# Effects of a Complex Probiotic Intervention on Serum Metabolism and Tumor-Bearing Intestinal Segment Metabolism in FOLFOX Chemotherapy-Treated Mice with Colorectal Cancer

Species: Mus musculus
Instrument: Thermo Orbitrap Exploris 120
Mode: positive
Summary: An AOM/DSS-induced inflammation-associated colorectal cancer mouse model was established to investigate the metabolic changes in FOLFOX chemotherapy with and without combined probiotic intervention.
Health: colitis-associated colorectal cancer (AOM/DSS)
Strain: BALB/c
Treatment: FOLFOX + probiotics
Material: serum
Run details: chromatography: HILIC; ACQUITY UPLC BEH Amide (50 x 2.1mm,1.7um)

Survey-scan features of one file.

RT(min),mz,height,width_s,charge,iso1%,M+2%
0.20,74.099,1.4e5,8,-,-,-
0.20,74.100,6.8e4,5,-,-,-
0.21,491.293,5.6e5,3,-,-,-
0.24,102.128,2.0e6,12,-,-,-
0.24,88.076,1.4e6,8,-,-,-
0.25,966.755,3.2e6,3,-,-,-
0.26,872.770,2.9e6,3,1,70,-
0.26,870.755,1.9e6,3,1,50,-
0.26,665.513,1.8e6,3,-,-,-
0.27,672.343,2.6e6,3,-,-,-
0.27,601.519,2.5e6,2,-,-,-
0.27,367.336,2.2e6,3,-,-,-
0.27,643.529,1.9e6,2,-,-,-
0.27,679.470,1.8e6,3,-,-,-
0.28,586.520,3.2e6,3,-,-,-
0.28,620.492,2.8e6,2,-,-,-
0.28,308.295,2.5e6,2,-,-,-
0.31,744.553,2.7e6,3,1,51,-
0.31,787.508,2.4e6,3,-,-,-
0.31,744.589,2.3e6,3,1,40,-
0.31,834.684,2.1e6,2,-,-,-
0.31,793.595,2.0e6,2,-,-,-
0.31,770.567,2.0e6,3,1,38,-
0.31,87.510,1.9e6,3,-,-,-
0.31,787.679,1.9e6,3,-,-,-
0.31,87.624,1.9e6,3,-,-,-
0.31,746.568,1.8e6,3,1,61,-
0.31,828.609,1.7e6,2,1,48,-
0.31,854.569,1.6e6,2,1,40,-
0.31,84.733,1.6e6,3,-,-,-
0.31,742.575,1.3e6,3,-,-,-
0.31,849.618,1.1e6,2,-,-,-
0.31,189.645,1.1e6,3,-,-,-
0.31,825.619,1.0e6,3,-,-,-
0.31,85.843,8.7e5,3,-,-,-
0.31,822.637,6.8e5,3,-,-,-
0.31,85.955,5.8e5,2,-,-,-
0.31,81.731,5.1e5,3,-,-,-
0.31,818.563,5.0e5,3,-,-,-
0.32,764.523,2.6e6,3,1,74,-
0.32,87.625,2.6e6,3,-,-,-
0.32,768.551,2.4e6,3,1,73,-
0.32,748.527,2.0e6,4,1,64,-
0.32,776.558,2.0e6,4,-,-,-
0.32,872.557,1.8e6,6,-,-,-
0.32,81.619,1.2e6,3,-,-,-
0.32,787.527,1.1e6,3,-,-,-
0.32,794.564,1.1e6,3,1,75,-
0.32,748.581,1.0e6,3,-,-,-
0.32,750.539,9.9e5,5,-,-,-
0.32,86.728,6.1e5,5,-,-,-
0.32,196.652,5.3e5,3,-,-,-
0.32,226.159,3.7e5,14,-,-,-
0.33,752.559,2.4e6,3,1,31,-
0.33,755.607,1.9e6,3,1,40,-
0.33,799.543,1.8e6,6,-,-,-
0.33,89.738,1.6e6,3,-,-,-
0.33,833.650,1.5e6,3,-,-,-
0.33,87.736,1.4e6,3,-,-,-
0.33,724.526,1.4e6,3,-,-,-
0.33,775.571,1.1e6,3,-,-,-
0.33,309.227,5.8e5,5,-,-,-
0.33,753.593,5.1e5,9,-,-,-
0.33,836.668,4.3e5,3,-,-,-
0.35,785.652,3.0e6,3,-,-,-
0.35,757.622,2.9e6,3,-,-,-
0.35,783.635,2.3e6,3,-,-,-
0.35,727.575,2.3e6,3,-,-,-
0.35,288.290,1.6e6,5,-,-,-
0.35,741.530,1.4e6,11,-,-,-
0.35,717.590,1.3e6,3,-,-,-
0.35,781.623,1.3e6,3,-,-,-
0.35,251.185,1.0e6,5,-,-,-
0.35,428.373,6.9e5,3,-,-,-
0.35,81.066,4.1e5,3,-,-,-
0.36,426.358,1.1e6,3,-,-,-
0.36,295.211,7.3e5,4,-,-,-
0.36,228.196,6.7e5,5,-,-,-
0.36,259.151,4.7e5,3,-,-,-
0.36,283.108,4.0e5,4,-,-,-
0.37,856.583,2.8e6,6,1,50,-
0.37,820.525,2.8e6,5,1,50,-
0.37,237.170,2.6e6,4,-,-,-
0.37,848.556,2.6e6,6,1,44,27
0.37,845.529,2.3e6,6,1,51,-
0.37,725.559,1.8e6,4,1,46,-
0.37,172.133,1.3e6,4,-,-,-
0.37,822.537,1.2e6,6,1,45,-
0.37,193.143,1.1e6,3,-,-,-
0.37,873.559,9.9e5,7,1,53,-
0.37,437.374,9.0e5,3,1,37,-
0.37,216.196,8.6e5,3,-,-,-
0.37,800.544,8.4e5,4,-,-,-
0.37,90.091,7.9e5,9,-,-,-
0.37,702.214,5.4e5,6,1,60,65
0.37,338.341,5.1e5,4,-,-,-
0.37,446.400,4.9e5,6,1,40,-
0.37,777.232,4.0e5,3,-,-,-
0.37,72.081,3.6e5,11,-,-,-
0.37,294.243,2.8e5,3,-,-,-
0.37,92.062,2.7e5,4,-,-,-
0.37,102.091,2.0e5,3,-,-,-
0.38,186.222,1.0e6,13,-,-,-
0.38,114.066,8.4e5,7,-,-,-
0.38,99.092,7.9e5,11,-,-,-
0.38,628.195,5.4e5,4,1,52,-
0.38,316.144,5.2e5,4,-,-,-
0.38,614.484,4.2e5,8,-,-,-
0.38,430.377,4.2e5,9,-,-,-
0.38,610.184,4.2e5,8,-,-,-
0.38,554.176,3.9e5,5,-,-,-
0.38,776.232,3.7e5,4,-,-,-
0.38,314.129,3.5e5,3,-,-,-
0.38,132.102,3.5e5,9,-,-,-
0.38,99.055,3.4e5,9,-,-,-
0.38,628.500,3.1e5,8,-,-,-
0.38,342.336,3.0e5,3,-,-,-
0.38,582.243,3.0e5,3,-,-,-
0.38,850.251,2.7e5,3,-,-,-
0.38,356.264,2.6e5,3,-,-,-
0.38,128.071,1.9e5,5,-,-,-
0.39,130.065,2.6e6,4,1,10,-
0.39,381.311,2.5e6,3,-,-,-
0.39,179.128,2.5e6,3,-,-,-
0.39,281.196,2.1e6,3,-,-,-
0.39,174.079,1.8e6,3,-,-,-
0.39,157.076,9.1e5,5,-,-,-
0.39,103.075,8.4e5,4,-,-,-
0.39,245.136,7.4e5,3,-,-,-
0.39,146.060,6.8e5,7,-,-,-
0.39,298.222,6.5e5,4,-,-,-
0.39,148.039,5.7e5,3,-,-,-
0.39,540.446,3.8e5,5,-,-,-
0.39,584.473,3.6e5,11,-,-,-
0.39,288.253,3.1e5,3,-,-,-
0.39,685.204,2.1e5,3,-,-,-
0.39,556.442,2.0e5,3,-,-,-
0.40,158.060,2.9e6,5,1,11,-
0.40,171.138,2.4e6,2,-,-,-
0.40,764.521,2.3e6,3,1,52,-
0.40,189.149,2.3e6,2,-,-,-
0.40,740.523,1.9e6,2,-,-,-
0.40,88.076,1.6e6,11,-,-,-
0.40,110.060,1.5e6,3,-,-,-
0.40,108.056,1.4e6,9,-,-,-
0.40,114.091,1.3e6,3,-,-,-
0.40,117.102,1.1e6,3,-,-,-
0.40,766.535,1.1e6,3,-,-,-
0.40,284.207,9.6e5,3,-,-,-
0.40,790.535,9.0e5,3,-,-,-
0.40,220.108,7.8e5,4,-,-,-
0.40,172.087,7.6e5,5,-,-,-
0.40,342.248,6.8e5,3,-,-,-
0.40,122.071,6.3e5,10,-,-,-
0.40,326.253,3.1e5,3,-,-,-
0.40,161.117,3.0e5,3,-,-,-
0.40,658.511,2.7e5,11,-,-,-
0.41,349.237,3.1e6,2,-,-,-
0.41,221.092,1.5e6,3,-,-,-
0.41,328.234,1.4e6,3,-,-,-
0.41,125.071,1.1e6,9,-,-,-
0.41,716.522,9.5e5,3,-,-,-
0.41,219.076,7.8e5,3,-,-,-
0.41,743.540,4.1e5,7,-,-,-
0.41,570.458,3.8e5,10,-,-,-
0.41,482.404,2.7e5,8,-,-,-
0.41,237.149,2.6e5,6,-,-,-
0.42,165.112,1.5e6,3,-,-,-
0.42,90.055,1.1e6,4,-,-,-
0.42,174.149,1.1e6,3,-,-,-
0.42,86.060,8.3e5,6,-,-,-
0.42,758.617,7.9e5,5,-,-,-
0.43,102.128,3.1e6,11,1,9,-
0.43,86.096,1.5e6,5,-,-,-
0.43,402.249,1.5e6,2,-,-,-
0.43,882.574,1.4e6,2,-,-,-
0.43,760.511,6.4e5,8,-,-,-
0.43,816.698,5.0e5,6,-,-,-
0.45,783.637,1.9e6,7,1,38,-
0.45,991.707,1.6e6,2,-,-,-
0.45,786.526,1.5e6,7,-,-,-
0.45,240.181,1.3e6,5,-,-,-
0.45,755.607,1.1e6,7,-,-,-
0.45,717.592,1.1e6,7,-,-,-
0.45,833.653,9.8e5,5,-,-,-
0.45,291.272,9.1e5,2,-,-,-
0.45,799.670,8.2e5,7,1,51,-
0.45,448.342,3.8e5,5,-,-,-
0.45,90.186,3.8e5,7,-,-,-
0.45,140.118,3.0e5,7,-,-,-
0.45,90.521,2.2e5,5,-,-,-
0.46,785.653,3.1e6,7,-,-,-
0.46,92.734,2.6e6,3,-,-,-
0.46,218.092,2.1e6,7,-,-,-
0.46,217.104,2.1e6,3,-,-,-
0.46,757.622,2.0e6,7,-,-,-
0.46,78.287,2.0e6,7,-,-,-
0.46,90.179,1.7e6,3,-,-,-
0.46,725.559,1.6e6,7,-,-,-
0.46,89.060,1.5e6,3,-,-,-
0.46,173.078,1.1e6,2,-,-,-
0.46,253.143,9.9e5,4,-,-,-
0.46,256.175,9.4e5,3,-,-,-
0.46,170.071,6.6e5,5,-,-,-
0.46,428.373,6.0e5,7,-,-,-
0.46,775.572,5.9e5,3,-,-,-
0.46,133.086,5.5e5,3,-,-,-
0.46,922.642,5.1e5,2,-,-,-
0.46,77.951,4.6e5,7,-,-,-
0.46,78.399,4.0e5,5,-,-,-
0.46,81.066,3.3e5,6,-,-,-
0.46,845.588,2.3e5,3,-,-,-
0.47,299.149,2.9e6,3,-,-,-
0.47,321.131,1.6e6,3,-,-,-
0.47,306.264,1.3e6,3,-,-,-
0.47,581.239,1.3e6,4,1,44,-
0.47,165.076,1.2e6,4,-,-,-
0.47,337.105,7.9e5,3,-,-,-
0.47,83.060,7.8e5,11,-,-,-
0.47,135.080,7.7e5,3,-,-,-
0.47,118.086,7.6e5,3,-,-,-
0.47,305.157,5.7e5,4,-,-,-
0.47,90.410,3.8e5,7,-,-,-
0.47,828.606,3.1e5,5,-,-,-
0.48,426.358,1.7e6,7,1,23,-
0.48,675.543,9.7e5,7,1,58,28
0.48,280.263,7.0e5,3,-,-,-
0.48,279.232,6.9e5,7,-,-,-
0.48,158.012,3.1e5,5,-,-,-
0.48,767.539,2.4e5,4,-,-,-
0.48,81.401,2.1e5,5,-,-,-
0.49,494.405,2.2e6,3,-,-,-
0.49,185.128,1.0e6,3,-,-,-
0.49,839.528,9.2e5,2,1,49,-
0.49,349.183,8.6e5,3,-,-,-
0.49,365.157,6.8e5,3,-,-,-
0.49,372.259,6.7e5,5,-,-,-
0.49,855.500,6.1e5,5,1,44,-
0.49,718.593,5.3e5,5,-,-,-
0.49,759.623,4.1e5,5,-,-,-
0.49,684.203,3.1e5,10,-,-,-
0.49,611.185,3.0e5,10,-,-,-
0.49,400.342,2.9e5,4,-,-,-
0.49,715.575,2.8e5,6,-,-,-
0.50,371.227,2.0e6,3,-,-,-
0.50,778.534,1.2e6,2,-,-,-
0.50,409.184,1.0e6,3,-,-,-
0.50,393.209,6.9e5,3,-,-,-
0.50,130.086,3.2e5,10,-,-,-
0.50,181.028,3.1e5,7,-,-,-
0.51,111.055,1.2e6,7,-,-,-
0.51,538.432,1.1e6,3,-,-,-
0.51,786.697,1.1e6,6,1,45,-
0.51,759.537,1.0e6,6,-,-,-
0.51,747.610,8.0e5,7,-,-,-
0.51,790.537,7.9e5,3,1,41,-
0.51,416.285,6.5e5,3,-,-,-
0.51,437.236,6.0e5,3,-,-,-
0.52,874.667,2.7e6,3,-,-,-
0.52,87.064,2.2e6,7,-,-,-
0.52,844.619,1.3e6,3,-,-,-
0.52,902.699,1.3e6,3,-,-,-
0.52,453.210,1.3e6,3,-,-,-
0.52,878.700,1.2e6,3,-,-,-
0.52,742.537,1.1e6,3,1,35,-
0.52,87.176,1.1e6,7,-,-,-
0.52,415.254,8.3e5,3,-,-,-
0.52,760.493,7.8e5,7,-,-,-
0.52,140.002,6.8e5,7,-,-,-
0.52,199.001,3.3e5,7,-,-,-
0.53,804.629,2.3e6,2,-,-,-
0.53,90.957,1.9e6,2,-,-,-
0.53,780.591,1.7e6,4,1,57,-
0.53,852.684,1.6e6,2,-,-,-
0.53,88.066,6.2e5,3,-,-,-
0.54,864.646,2.9e6,3,1,53,-
0.54,870.540,2.5e6,3,-,-,-
0.54,846.596,2.3e6,4,-,-,-
0.54,866.662,2.1e6,3,-,-,-
0.54,92.509,2.1e6,3,-,-,-
0.54,774.543,2.0e6,3,-,-,-
0.54,87.842,1.2e6,3,-,-,-
0.54,767.616,9.1e5,3,-,-,-
0.56,752.558,3.0e6,8,1,61,21
0.56,91.177,2.1e6,3,-,-,-
0.56,819.568,2.0e6,4,2,89,-
0.56,208.653,1.4e6,3,-,-,-
0.56,202.652,1.0e6,3,-,-,-
0.56,91.288,9.1e5,3,-,-,-
0.57,750.542,1.9e6,6,-,-,-
0.57,201.645,1.9e6,3,-,-,-
0.57,564.359,1.8e6,8,-,-,-
0.57,88.510,9.3e5,3,-,-,-
0.57,201.895,9.2e5,3,-,-,-
0.58,90.402,1.5e6,3,-,-,-
0.59,742.575,2.9e6,4,-,-,-
0.59,84.283,2.5e6,4,-,-,-
0.59,87.736,2.0e6,4,-,-,-
0.59,724.527,2.0e6,5,-,-,-
0.59,196.652,1.2e6,4,-,-,-
0.60,787.528,3.0e6,5,-,-,-
0.60,85.843,2.0e6,5,-,-,-
0.61,86.728,1.6e6,3,-,-,-
0.61,608.387,9.8e5,9,-,-,-
0.61,88.503,9.5e5,3,-,-,-
0.61,85.955,9.4e5,4,-,-,-
0.61,84.844,8.5e5,3,-,-,-
0.61,728.562,7.3e5,7,-,-,-
0.61,757.590,6.5e5,4,-,-,-
0.62,771.576,2.9e6,5,-,-,-
0.62,828.614,2.4e6,5,-,-,-
0.62,189.645,2.0e6,4,-,-,-
0.62,189.767,1.6e6,3,-,-,-
0.62,778.542,1.2e6,6,-,-,-
0.62,725.530,1.1e6,7,1,62,-
0.62,190.148,1.0e6,4,-,-,-
0.62,719.580,1.0e6,5,-,-,-
0.62,190.018,1.0e6,3,-,-,-
0.62,189.894,8.6e5,4,-,-,-
0.62,193.098,7.8e5,3,-,-,-
0.63,81.731,3.1e6,4,-,-,-
0.63,770.062,1.9e6,4,-,-,-
0.63,720.590,1.9e6,4,-,-,-
0.63,81.842,7.7e5,4,-,-,-
0.63,81.395,7.5e5,3,-,-,-
0.64,720.554,2.0e6,5,1,52,-
0.64,730.575,8.7e5,4,-,-,-
0.64,772.550,6.4e5,3,-,-,-
0.65,718.574,1.4e6,7,-,-,-
0.65,750.604,1.2e6,5,1,45,-
0.65,398.762,1.1e6,3,-,-,-
0.65,743.545,1.1e6,5,-,-,-
0.65,366.336,9.7e5,2,-,-,-
0.65,428.778,9.3e5,3,2,38,-
0.65,342.336,8.3e5,4,-,-,-
0.67,718.536,1.8e6,5,1,41,-
0.67,774.563,1.3e6,12,-,-,-
0.67,822.608,1.3e6,5,1,56,33
0.67,529.529,8.5e5,3,-,-,-
0.67,840.649,6.1e5,3,-,-,-
0.67,390.336,3.4e5,4,-,-,-
0.67,79.614,2.0e5,3,-,-,-
0.68,309.109,1.8e6,7,-,-,-
0.68,86.060,1.5e6,15,-,-,-
0.68,150.058,1.4e6,4,-,-,-
0.68,826.597,1.3e6,6,-,-,-
0.68,838.629,7.8e5,5,-,-,-
0.68,822.561,7.5e5,6,1,60,-
0.68,689.557,6.5e5,6,1,39,-
0.68,573.555,6.4e5,3,-,-,-
0.68,78.175,6.2e5,10,-,-,-
0.68,753.558,4.4e5,8,-,-,-
0.68,617.582,3.8e5,3,-,-,-
0.68,894.659,3.7e5,5,-,-,-
0.68,429.785,3.7e5,5,-,-,-
0.68,785.082,3.3e5,7,-,-,-
0.69,802.592,2.1e6,8,1,60,-
0.69,866.625,1.5e6,6,1,73,-
0.69,88.076,1.1e6,4,-,-,-
0.69,701.558,9.3e5,10,-,-,-
0.69,870.652,4.2e5,4,-,-,-
0.69,801.581,3.9e5,5,-,-,-
0.69,242.284,3.7e5,4,-,-,-
0.69,172.087,3.2e5,32,-,-,-
0.69,401.261,3.1e5,6,-,-,-
0.69,675.545,2.7e5,5,-,-,-
0.70,274.274,1.7e6,5,1,21,-
0.70,169.076,6.9e5,31,-,-,-
0.70,836.548,6.2e5,3,-,-,-
0.70,830.565,5.3e5,12,-,-,-
0.70,320.294,4.9e5,5,-,-,-
0.70,796.076,3.4e5,7,-,-,-
0.70,443.272,2.7e5,9,-,-,-
0.70,627.534,2.6e5,25,-,-,-
0.70,477.310,2.6e5,7,-,-,-
0.70,421.259,2.5e5,5,-,-,-
0.70,1174.854,2.4e5,5,-,-,-
0.70,830.623,2.3e5,5,-,-,-
0.70,89.843,2.2e5,5,-,-,-
0.71,842.625,1.1e6,7,1,51,16
0.71,318.300,5.1e5,8,-,-,-
0.71,244.263,4.6e5,5,-,-,-
0.71,149.023,4.1e5,62,-,-,-
0.71,200.237,3.7e5,3,-,-,-
0.71,97.076,3.1e5,39,-,-,-
0.71,100.112,2.2e5,23,-,-,-
0.71,333.206,1.8e5,6,-,-,-
0.72,90.091,7.4e5,49,-,-,-
0.72,83.060,6.4e5,41,-,-,-
0.72,99.055,5.1e5,23,-,-,-
0.72,272.186,3.9e5,11,-,-,-
0.72,113.071,3.5e5,5,-,-,-
0.72,423.275,2.7e5,7,-,-,-
0.72,191.023,2.5e5,4,-,-,-
0.72,205.118,2.4e5,3,-,-,-
0.72,465.286,2.3e5,11,-,-,-
0.72,124.087,2.2e5,36,-,-,-
0.72,612.182,2.2e5,58,-,-,-
0.72,869.644,2.2e5,4,-,-,-
0.72,791.567,2.0e5,15,-,-,-
